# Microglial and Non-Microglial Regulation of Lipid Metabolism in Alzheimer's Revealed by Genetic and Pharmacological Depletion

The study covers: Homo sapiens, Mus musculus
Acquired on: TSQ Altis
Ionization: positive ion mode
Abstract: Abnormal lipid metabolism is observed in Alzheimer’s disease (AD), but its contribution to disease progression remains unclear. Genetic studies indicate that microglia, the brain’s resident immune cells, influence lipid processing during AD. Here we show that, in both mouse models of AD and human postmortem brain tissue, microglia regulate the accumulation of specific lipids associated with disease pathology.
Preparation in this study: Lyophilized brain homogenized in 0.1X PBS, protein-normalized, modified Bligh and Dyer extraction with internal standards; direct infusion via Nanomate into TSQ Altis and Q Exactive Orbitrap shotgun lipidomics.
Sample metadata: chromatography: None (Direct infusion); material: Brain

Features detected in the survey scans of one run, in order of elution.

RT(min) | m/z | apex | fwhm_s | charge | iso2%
0.57 | 710.5 | 5.1e5 | 3 | - | -
0.57 | 826.1 | 5.0e5 | 4 | 1 | -
0.57 | 874.4 | 4.5e5 | 16 | - | -
0.57 | 908.3 | 4.0e5 | 16 | - | -
0.57 | 627.6 | 3.8e5 | 14 | - | -
0.58 | 879.6 | 4.7e5 | 47 | - | -
0.58 | 561.1 | 4.7e5 | 27 | - | -
0.58 | 852.5 | 4.5e5 | 8 | - | -
0.58 | 732.4 | 4.3e5 | 12 | - | -
0.58 | 598.7 | 4.1e5 | 5 | - | -
0.58 | 629.5 | 4.0e5 | 22 | - | -
0.58 | 705.1 | 4.0e5 | 7 | - | -
0.58 | 917.4 | 3.8e5 | 43 | - | -
0.59 | 569.4 | 7.6e5 | 26 | - | -
0.59 | 580.7 | 4.8e5 | 4 | - | -
0.59 | 919.7 | 4.4e5 | 6 | - | -
0.59 | 896.8 | 4.1e5 | 3 | - | -
0.59 | 510.5 | 3.9e5 | 4 | - | -
0.59 | 581.4 | 3.9e5 | 4 | - | -
0.59 | 749.5 | 9.2e5 | 3 | - | -
0.59 | 534.1 | 5.6e5 | 3 | - | -
0.59 | 747.6 | 5.3e5 | 21 | - | -
0.59 | 871.2 | 4.8e5 | 5 | - | -
0.59 | 915.9 | 4.2e5 | 10 | - | -
0.59 | 541.7 | 4.0e5 | 4 | - | -
0.59 | 658.1 | 4.0e5 | 6 | - | -
0.60 | 891.3 | 6.7e5 | 12 | - | -
0.60 | 593.2 | 6.7e5 | 31 | - | -
0.60 | 890.5 | 6.3e5 | 6 | - | -
0.60 | 594.0 | 5.1e5 | 13 | - | -
0.60 | 550.0 | 5.1e5 | 5 | - | -
0.60 | 592.4 | 5.0e5 | 24 | - | -
0.60 | 513.2 | 4.4e5 | 25 | - | -
0.60 | 556.0 | 4.4e5 | 11 | - | -
0.60 | 807.0 | 4.4e5 | 5 | - | -
0.60 | 859.0 | 4.2e5 | 11 | - | -
0.60 | 851.1 | 4.0e5 | 7 | - | -
0.60 | 894.2 | 3.9e5 | 12 | - | -
0.61 | 883.5 | 5.1e5 | 15 | - | -
0.61 | 623.9 | 4.7e5 | 7 | - | -
0.61 | 561.5 | 4.3e5 | 3 | - | -
0.61 | 598.9 | 4.0e5 | 3 | - | -
0.61 | 537.5 | 3.9e5 | 6 | - | -
0.61 | 527.1 | 3.9e5 | 11 | - | -
0.62 | 595.0 | 8.7e5 | 12 | - | -
0.62 | 640.8 | 6.9e5 | 10 | - | -
0.62 | 639.2 | 6.5e5 | 22 | - | -
0.62 | 866.5 | 5.4e5 | 6 | 1 | -
0.62 | 868.4 | 5.3e5 | 288 | - | -
0.62 | 730.7 | 5.1e5 | 14 | - | -
0.62 | 614.7 | 4.8e5 | 8 | - | -
0.62 | 649.4 | 4.3e5 | 9 | - | -
0.62 | 665.8 | 4.2e5 | 18 | - | -
0.62 | 505.3 | 4.2e5 | 15 | - | -
0.62 | 528.1 | 3.9e5 | 29 | - | -
0.62 | 910.5 | 3.8e5 | 7 | - | -
0.63 | 822.6 | 7.8e5 | 19 | - | -
0.63 | 762.2 | 5.6e5 | 12 | - | -
0.63 | 727.9 | 4.7e5 | 3 | - | -
0.63 | 956.2 | 4.2e5 | 17 | - | -
0.63 | 938.7 | 4.1e5 | 15 | - | -
0.64 | 748.5 | 5.8e5 | 12 | - | -
0.64 | 617.1 | 5.8e5 | 7 | - | -
0.64 | 702.6 | 5.1e5 | 25 | - | -
0.64 | 643.4 | 3.8e5 | 16 | - | -
0.64 | 709.0 | 3.8e5 | 4 | - | -
0.64 | 830.5 | 9.4e5 | 9 | - | -
0.64 | 776.0 | 6.0e5 | 5 | 1 | -
0.64 | 620.4 | 5.7e5 | 14 | - | -
0.64 | 730.3 | 5.4e5 | 14 | - | -
0.64 | 778.1 | 5.3e5 | 9 | - | -
0.64 | 619.3 | 5.1e5 | 14 | - | -
0.64 | 621.0 | 4.5e5 | 15 | - | -
0.64 | 624.6 | 4.4e5 | 7 | - | -
0.64 | 993.6 | 3.8e5 | 18 | - | -
0.65 | 760.7 | 8.4e5 | 5 | - | -
0.65 | 711.0 | 7.8e5 | 5 | - | -
0.65 | 543.2 | 6.0e5 | 3 | - | -
0.65 | 996.4 | 4.1e5 | 274 | - | -
0.65 | 664.8 | 4.0e5 | 31 | - | -
0.65 | 912.7 | 3.8e5 | 4 | - | -
0.65 | 866.0 | 3.8e5 | 4 | - | -
0.65 | 621.7 | 3.8e5 | 8 | - | -
0.65 | 718.9 | 3.8e5 | 20 | - | -
0.66 | 567.0 | 6.6e5 | 3 | - | -
0.66 | 914.4 | 5.7e5 | 5 | - | -
0.66 | 912.4 | 5.4e5 | 262 | - | -
0.66 | 509.0 | 5.4e5 | 27 | - | -
0.66 | 691.0 | 5.1e5 | 17 | - | -
0.66 | 567.6 | 5.1e5 | 6 | - | -
0.66 | 719.8 | 5.0e5 | 16 | - | -
0.66 | 553.2 | 4.6e5 | 7 | - | -
0.66 | 687.3 | 4.5e5 | 14 | - | -
0.66 | 898.3 | 4.0e5 | 26 | - | -
0.66 | 873.8 | 3.8e5 | 13 | 1 | -
0.66 | 985.6 | 3.8e5 | 25 | - | -
0.67 | 848.2 | 8.2e5 | 2 | - | -
0.67 | 781.8 | 5.3e5 | 3 | - | -
0.67 | 644.7 | 5.1e5 | 5 | - | -
0.67 | 751.2 | 4.7e5 | 11 | - | -
0.67 | 634.5 | 4.6e5 | 275 | - | -
0.67 | 559.0 | 4.5e5 | 23 | - | -
0.67 | 521.0 | 4.4e5 | 32 | - | -
0.67 | 591.2 | 4.0e5 | 14 | - | -
0.67 | 612.7 | 3.8e5 | 7 | - | -
0.68 | 835.5 | 5.4e5 | 21 | - | -
0.68 | 599.9 | 3.9e5 | 23 | - | -
0.69 | 696.4 | 1.8e6 | 3 | - | -
0.69 | 844.6 | 5.3e5 | 16 | - | -
0.69 | 604.0 | 5.2e5 | 9 | - | -
0.69 | 966.5 | 5.2e5 | 9 | - | -
0.69 | 626.4 | 4.6e5 | 3 | - | -
0.69 | 553.9 | 4.5e5 | 26 | - | -
0.69 | 698.4 | 4.3e5 | 21 | - | -
0.69 | 965.9 | 3.8e5 | 17 | - | -
0.69 | 636.3 | 5.2e5 | 44 | - | -
0.69 | 943.7 | 4.1e5 | 275 | - | -
0.69 | 921.5 | 4.1e5 | 14 | - | -
0.69 | 884.7 | 4.0e5 | 8 | - | -
0.70 | 721.5 | 8.5e5 | 4 | - | -
0.70 | 731.8 | 4.8e5 | 9 | - | -
0.70 | 507.0 | 4.6e5 | 36 | - | -
0.70 | 576.1 | 4.6e5 | 28 | - | -
0.70 | 604.5 | 4.3e5 | 6 | - | -
0.70 | 822.2 | 4.2e5 | 4 | - | -
0.70 | 832.0 | 4.2e5 | 7 | - | -
0.70 | 564.5 | 4.1e5 | 6 | - | -
0.70 | 958.6 | 4.1e5 | 14 | 1 | -
0.70 | 541.1 | 3.9e5 | 14 | - | -
0.71 | 650.2 | 6.1e5 | 9 | - | -
0.71 | 889.6 | 6.0e5 | 10 | - | -
0.71 | 975.1 | 4.1e5 | 8 | - | -
0.71 | 509.5 | 4.1e5 | 10 | - | -
0.71 | 632.0 | 3.9e5 | 4 | - | -
0.71 | 877.0 | 3.8e5 | 12 | - | -
0.71 | 655.4 | 3.8e5 | 9 | - | -
0.72 | 525.4 | 8.1e5 | 3 | - | -
0.72 | 621.3 | 5.9e5 | 10 | - | -
0.72 | 543.5 | 4.0e5 | 5 | - | -
0.72 | 887.7 | 3.9e5 | 5 | - | -
0.72 | 646.1 | 3.9e5 | 15 | - | -
0.73 | 870.3 | 7.3e5 | 5 | - | -
0.73 | 802.3 | 6.7e5 | 5 | - | -
0.73 | 871.6 | 5.9e5 | 13 | 1 | -
0.73 | 846.5 | 5.6e5 | 278 | - | -
0.73 | 750.2 | 5.6e5 | 15 | - | -
0.73 | 667.9 | 5.0e5 | 259 | - | -
0.73 | 762.9 | 4.9e5 | 6 | - | -
0.73 | 834.8 | 4.7e5 | 6 | - | -
0.73 | 874.3 | 4.5e5 | 5 | - | -
0.73 | 630.5 | 4.2e5 | 21 | - | -
0.73 | 873.3 | 4.1e5 | 10 | - | -
0.74 | 777.5 | 1.0e6 | 3 | - | -
0.74 | 778.5 | 9.5e5 | 18 | - | -
0.74 | 550.9 | 6.6e5 | 6 | - | -
0.74 | 746.3 | 5.7e5 | 14 | - | -
0.74 | 830.9 | 5.2e5 | 6 | - | -
0.74 | 827.1 | 4.7e5 | 4 | - | -
0.74 | 554.8 | 4.4e5 | 23 | - | -
0.74 | 897.4 | 4.3e5 | 6 | - | -
0.74 | 984.5 | 4.1e5 | 271 | - | -
0.74 | 580.8 | 4.0e5 | 9 | - | -
0.74 | 899.1 | 3.9e5 | 2 | - | -
0.74 | 550.4 | 1.2e6 | 10 | 1 | -
0.74 | 785.7 | 8.3e5 | 7 | - | -
0.74 | 749.2 | 6.1e5 | 12 | - | -
0.74 | 599.1 | 5.0e5 | 10 | - | -
0.74 | 552.5 | 4.9e5 | 11 | - | -
0.74 | 549.3 | 4.8e5 | 15 | - | -
0.74 | 934.5 | 4.5e5 | 3 | 1 | -
0.74 | 851.2 | 4.5e5 | 7 | - | -
0.74 | 914.8 | 4.1e5 | 10 | - | -
0.74 | 601.3 | 4.0e5 | 14 | - | -
0.74 | 518.6 | 3.9e5 | 11 | - | -
0.75 | 836.6 | 7.5e5 | 19 | - | -
0.75 | 633.4 | 5.3e5 | 13 | - | -
0.75 | 744.5 | 4.8e5 | 33 | - | -
0.75 | 635.0 | 4.0e5 | 10 | - | -
0.75 | 875.5 | 3.8e5 | 18 | - | -
0.75 | 885.6 | 3.8e5 | 16 | - | -
0.76 | 863.5 | 5.6e5 | 12 | - | -
0.76 | 736.2 | 5.6e5 | 7 | - | -
0.76 | 702.4 | 5.4e5 | 22 | - | -
0.76 | 577.9 | 5.3e5 | 15 | - | -
0.76 | 678.5 | 5.2e5 | 14 | - | -
0.76 | 864.3 | 5.2e5 | 12 | - | -
0.76 | 748.0 | 4.6e5 | 3 | - | -
0.76 | 866.8 | 4.6e5 | 9 | - | -
0.76 | 716.5 | 4.5e5 | 11 | - | -
0.76 | 958.2 | 4.2e5 | 11 | - | -
0.76 | 581.1 | 4.1e5 | 10 | - | -
0.76 | 622.9 | 4.0e5 | 27 | - | -
0.76 | 729.9 | 4.0e5 | 5 | - | -
0.77 | 545.3 | 1.1e6 | 24 | - | -
0.77 | 710.8 | 8.0e5 | 4 | - | -
0.77 | 745.5 | 6.0e5 | 16 | - | -
0.77 | 900.6 | 4.7e5 | 16 | - | -
0.77 | 625.5 | 4.4e5 | 265 | - | -
0.77 | 594.0 | 4.3e5 | 5 | - | -
0.77 | 698.6 | 4.3e5 | 278 | - | -
0.77 | 632.6 | 4.1e5 | 16 | - | -
0.77 | 878.3 | 3.9e5 | 11 | - | -
0.77 | 961.5 | 3.8e5 | 5 | - | -
0.78 | 830.3 | 8.1e5 | 4 | - | -
0.78 | 723.9 | 5.8e5 | 10 | - | -
0.78 | 733.2 | 5.0e5 | 25 | - | -
0.78 | 637.5 | 4.7e5 | 14 | - | -
0.78 | 504.9 | 4.7e5 | 14 | - | -
0.78 | 675.0 | 4.0e5 | 7 | - | -
0.78 | 714.4 | 3.9e5 | 259 | - | -
0.78 | 506.5 | 3.9e5 | 4 | - | -
0.78 | 520.7 | 3.8e5 | 3 | - | -
0.79 | 800.9 | 6.2e5 | 5 | - | -
0.79 | 656.5 | 5.9e5 | 9 | - | -
0.79 | 803.0 | 5.0e5 | 4 | - | -
0.79 | 590.5 | 4.4e5 | 17 | - | -
0.79 | 998.0 | 4.3e5 | 4 | - | -
0.79 | 896.5 | 4.2e5 | 8 | - | -
0.79 | 568.6 | 3.9e5 | 9 | - | -
0.79 | 943.5 | 3.8e5 | 6 | - | -
0.79 | 587.1 | 3.8e5 | 25 | - | -
0.79 | 700.2 | 6.9e5 | 10 | - | -
0.79 | 936.0 | 5.6e5 | 5 | 1 | -
0.79 | 731.2 | 5.1e5 | 4 | - | -
0.79 | 935.1 | 4.6e5 | 7 | - | -
0.79 | 720.3 | 4.1e5 | 13 | - | -
0.79 | 675.9 | 3.9e5 | 22 | - | -
0.79 | 910.5 | 3.8e5 | 19 | - | -
0.79 | 890.1 | 3.8e5 | 8 | - | -
0.79 | 582.7 | 3.8e5 | 4 | - | -
0.80 | 753.5 | 1.2e6 | 261 | - | -
0.80 | 595.1 | 8.4e5 | 16 | - | -
0.80 | 914.4 | 6.0e5 | 5 | 1 | -
0.80 | 751.5 | 5.2e5 | 261 | - | -
0.80 | 811.7 | 4.7e5 | 12 | - | -
0.80 | 654.9 | 4.6e5 | 18 | - | -
0.80 | 654.2 | 4.6e5 | 273 | - | -
0.80 | 631.1 | 4.5e5 | 13 | - | -
0.80 | 730.3 | 4.5e5 | 6 | - | -
0.80 | 960.1 | 4.3e5 | 10 | - | -
0.80 | 550.1 | 3.9e5 | 6 | - | -
0.81 | 805.0 | 7.1e5 | 3 | - | -
0.81 | 805.8 | 7.0e5 | 6 | - | -
0.81 | 613.1 | 5.6e5 | 7 | - | -
0.81 | 663.0 | 5.4e5 | 11 | - | -
0.81 | 732.2 | 4.7e5 | 12 | - | -
0.81 | 533.3 | 4.3e5 | 6 | - | -
0.81 | 939.4 | 4.1e5 | 11 | - | -
0.82 | 617.4 | 7.8e5 | 17 | - | -
0.82 | 890.6 | 6.3e5 | 9 | - | -
0.82 | 892.4 | 5.4e5 | 28 | 1 | -
0.82 | 777.9 | 5.3e5 | 9 | - | -
0.82 | 828.3 | 5.0e5 | 260 | - | -
0.82 | 880.5 | 4.2e5 | 295 | - | -
0.82 | 896.2 | 4.1e5 | 7 | - | -
0.82 | 552.1 | 3.8e5 | 12 | - | -
0.83 | 902.7 | 6.6e5 | 5 | 1 | -
0.83 | 512.3 | 6.5e5 | 18 | - | -
0.83 | 532.2 | 5.4e5 | 24 | - | -
0.83 | 778.9 | 5.2e5 | 6 | - | -
0.83 | 901.7 | 4.8e5 | 10 | - | -
0.83 | 850.1 | 4.8e5 | 14 | - | -
0.83 | 676.3 | 4.4e5 | 254 | - | -
0.83 | 578.9 | 4.4e5 | 38 | - | -
0.84 | 782.5 | 4.1e6 | 2 | - | -
0.84 | 669.2 | 7.1e5 | 8 | - | -
0.84 | 722.0 | 6.8e5 | 4 | - | -
0.84 | 891.3 | 4.5e5 | 4 | - | -
0.84 | 897.0 | 4.4e5 | 4 | - | -
0.84 | 551.4 | 4.4e5 | 11 | - | -
0.84 | 603.5 | 4.1e5 | 11 | - | -
0.84 | 828.5 | 8.5e5 | 3 | - | -
0.84 | 827.6 | 8.4e5 | 5 | - | -
0.84 | 830.6 | 7.8e5 | 8 | - | -
0.84 | 826.7 | 7.1e5 | 3 | - | -
0.84 | 763.5 | 6.2e5 | 261 | - | -
0.84 | 717.5 | 5.8e5 | 10 | - | -
0.84 | 852.5 | 5.4e5 | 263 | - | -
0.84 | 719.3 | 5.0e5 | 15 | - | -
0.84 | 631.9 | 4.7e5 | 14 | - | -
0.84 | 508.4 | 4.5e5 | 15 | - | -
0.84 | 594.5 | 4.1e5 | 4 | - | -
0.84 | 526.8 | 4.1e5 | 13 | - | -
0.84 | 728.3 | 4.0e5 | 263 | - | -
0.84 | 526.1 | 4.0e5 | 3 | - | -
0.84 | 568.1 | 4.0e5 | 48 | - | -
0.84 | 889.0 | 3.8e5 | 6 | - | -
0.84 | 942.6 | 3.8e5 | 281 | - | -
0.84 | 905.6 | 3.8e5 | 257 | - | -
0.85 | 701.5 | 7.4e5 | 29 | - | -
0.85 | 853.5 | 7.2e5 | 6 | - | -
0.85 | 546.3 | 5.7e5 | 13 | - | -
0.85 | 544.3 | 5.6e5 | 8 | - | -
0.85 | 715.5 | 4.6e5 | 38 | - | -
0.85 | 691.5 | 4.3e5 | 259 | - | -
0.85 | 860.3 | 4.3e5 | 7 | - | -
0.85 | 869.9 | 4.0e5 | 7 | - | -
0.86 | 679.0 | 7.8e5 | 4 | - | -
0.86 | 537.1 | 7.7e5 | 9 | - | -
0.86 | 747.9 | 5.2e5 | 5 | - | -
0.86 | 869.2 | 4.3e5 | 14 | - | -
0.86 | 585.4 | 4.0e5 | 18 | - | -
0.86 | 996.9 | 4.0e5 | 14 | - | -
0.86 | 987.6 | 3.9e5 | 13 | 1 | -
0.86 | 948.7 | 3.9e5 | 16 | 1 | -
0.86 | 586.2 | 3.9e5 | 14 | - | -
0.86 | 863.0 | 3.9e5 | 259 | - | -
0.87 | 613.5 | 1.1e6 | 6 | 1 | -
0.87 | 888.6 | 7.9e5 | 4 | 1 | -
0.87 | 575.0 | 6.2e5 | 5 | - | -
0.87 | 735.0 | 4.9e5 | 253 | - | -
0.87 | 878.7 | 4.9e5 | 10 | - | -
0.87 | 807.3 | 4.8e5 | 5 | - | -
0.87 | 705.8 | 4.7e5 | 9 | - | -
0.87 | 583.0 | 4.4e5 | 9 | - | -
0.87 | 887.7 | 3.9e5 | 3 | - | -
0.87 | 615.3 | 3.8e5 | 255 | - | -
0.88 | 704.3 | 8.2e5 | 7 | - | -
0.88 | 501.3 | 7.7e5 | 27 | - | -
0.88 | 951.5 | 7.1e5 | 251 | - | -
0.88 | 850.9 | 4.3e5 | 3 | - | -
0.88 | 553.4 | 4.2e5 | 6 | - | -
0.88 | 927.8 | 4.2e5 | 252 | - | -
0.88 | 580.4 | 4.2e5 | 4 | - | -
0.88 | 898.5 | 4.2e5 | 14 | - | -
0.88 | 678.1 | 3.9e5 | 4 | - | -
0.88 | 650.5 | 3.8e5 | 13 | - | -
0.89 | 759.5 | 6.5e5 | 258 | - | -
0.89 | 633.2 | 5.5e5 | 255 | - | -
0.89 | 635.5 | 4.6e5 | 248 | - | -
0.89 | 908.0 | 4.0e5 | 15 | - | -
0.89 | 510.6 | 4.0e5 | 4 | - | -
0.90 | 737.1 | 7.7e5 | 5 | - | -
0.90 | 802.1 | 6.0e5 | 6 | - | -
0.90 | 913.5 | 4.8e5 | 6 | - | -
0.90 | 549.9 | 4.2e5 | 7 | - | -
0.90 | 554.1 | 4.2e5 | 6 | - | -
0.90 | 608.0 | 4.2e5 | 10 | - | -
0.90 | 627.2 | 4.1e5 | 8 | - | -
0.90 | 832.8 | 3.9e5 | 4 | - | -
0.90 | 949.6 | 3.9e5 | 3 | 1 | -
0.90 | 508.8 | 3.9e5 | 5 | - | -
0.90 | 970.7 | 3.9e5 | 23 | - | -
0.90 | 873.5 | 3.8e5 | 258 | - | -
0.90 | 596.7 | 3.8e5 | 5 | - | -
0.90 | 961.9 | 6.3e5 | 14 | - | -
0.90 | 553.0 | 4.8e5 | 19 | - | -
0.90 | 595.9 | 4.6e5 | 9 | - | -
0.90 | 645.0 | 4.1e5 | 258 | - | -
0.90 | 594.0 | 4.1e5 | 8 | - | -
0.90 | 903.8 | 4.0e5 | 272 | - | -
0.90 | 893.3 | 3.9e5 | 258 | - | -
0.90 | 901.3 | 3.8e5 | 249 | - | -
0.91 | 660.4 | 5.9e5 | 4 | - | -
0.91 | 883.9 | 5.5e5 | 7 | - | -
0.91 | 659.6 | 5.3e5 | 249 | - | -
0.91 | 732.5 | 5.0e5 | 256 | - | -
0.91 | 885.6 | 4.7e5 | 254 | - | -
0.91 | 674.0 | 4.3e5 | 23 | - | -
0.91 | 823.8 | 4.2e5 | 13 | - | -
0.91 | 856.0 | 4.1e5 | 251 | 1 | -
0.91 | 658.8 | 4.0e5 | 269 | - | -
0.92 | 801.5 | 5.5e5 | 260 | - | -
0.92 | 656.0 | 5.2e5 | 4 | - | -
0.92 | 785.9 | 5.1e5 | 3 | - | -
0.92 | 510.1 | 4.5e5 | 16 | - | -
0.92 | 583.5 | 4.5e5 | 8 | - | -
0.92 | 663.6 | 4.5e5 | 267 | - | -
0.92 | 535.0 | 4.1e5 | 10 | - | -
0.92 | 718.8 | 4.1e5 | 249 | - | -
0.92 | 878.2 | 4.0e5 | 10 | - | -
0.92 | 871.0 | 3.8e5 | 10 | - | -
0.92 | 655.5 | 3.8e5 | 256 | - | -
0.93 | 677.5 | 6.8e5 | 252 | - | -
0.93 | 704.5 | 4.5e5 | 4 | - | -
0.93 | 632.9 | 4.3e5 | 248 | - | -
0.93 | 508.0 | 4.3e5 | 22 | - | -
0.93 | 675.4 | 4.2e5 | 292 | - | -
0.93 | 702.8 | 3.8e5 | 3 | - | -
0.93 | 974.3 | 3.8e5 | 276 | - | -
0.94 | 864.2 | 4.0e5 | 255 | - | -
0.94 | 957.5 | 4.0e5 | 24 | - | -
0.94 | 640.1 | 3.8e5 | 254 | - | -
0.94 | 970.6 | 3.8e5 | 246 | - | -
0.95 | 726.5 | 9.2e5 | 13 | - | -
0.95 | 725.3 | 8.4e5 | 4 | - | -
0.95 | 746.6 | 7.4e5 | 256 | - | -
0.95 | 631.0 | 5.2e5 | 4 | - | -
0.95 | 637.1 | 4.9e5 | 287 | - | -
0.95 | 830.3 | 4.7e5 | 3 | - | -
0.95 | 564.1 | 4.5e5 | 22 | - | -
0.95 | 518.1 | 4.2e5 | 25 | - | -
0.95 | 516.3 | 4.2e5 | 12 | - | -
0.95 | 538.2 | 4.1e5 | 6 | - | -
0.95 | 962.8 | 4.1e5 | 39 | - | -
0.95 | 993.4 | 4.1e5 | 264 | - | -
0.95 | 911.6 | 3.9e5 | 261 | - | -
0.95 | 661.7 | 3.9e5 | 6 | - | -
0.95 | 874.7 | 3.8e5 | 11 | - | -
0.95 | 690.8 | 3.8e5 | 11 | - | -
